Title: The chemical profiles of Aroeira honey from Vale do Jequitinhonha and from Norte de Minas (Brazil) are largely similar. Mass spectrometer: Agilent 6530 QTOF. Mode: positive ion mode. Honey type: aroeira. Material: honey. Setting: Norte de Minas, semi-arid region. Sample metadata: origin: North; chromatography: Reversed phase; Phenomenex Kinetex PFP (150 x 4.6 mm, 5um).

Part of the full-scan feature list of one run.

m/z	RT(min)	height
151.075	10.47	1.0e3
216.124	10.47	1.0e3
263.127	10.48	2.3e3
229.014	10.48	1.8e3
124.990	10.48	1.7e3
264.101	10.48	1.3e3
139.006	10.48	1.3e3
353.150	10.48	1.2e3
335.106	10.48	2.5e3
393.108	10.48	1.6e3
201.125	10.48	1.3e3
167.061	10.49	1.8e3
246.159	10.49	1.2e3
241.037	10.49	1.1e3
200.059	10.50	2.0e3
306.180	10.50	1.7e3
265.021	10.50	1.5e3
109.027	10.50	1.3e3
279.155	10.50	1.2e3
123.079	10.51	1.1e3
249.145	10.52	2.5e3
125.095	10.52	1.6e3
351.135	10.52	1.6e3
184.085	10.52	1.3e3
374.196	10.53	2.7e3
209.152	10.53	3.8e3
197.048	10.53	3.3e3
355.128	10.53	2.7e3
303.177	10.53	1.7e3
131.085	10.53	1.5e3
150.128	10.54	1.3e3
311.140	10.54	1.1e3
318.157	10.54	1.1e3
134.892	10.54	1.1e3
335.101	10.55	2.8e3
241.139	10.55	1.4e3
167.033	10.55	1.4e3
199.064	10.56	2.7e3
317.115	10.56	1.4e3
163.116	10.56	1.0e3
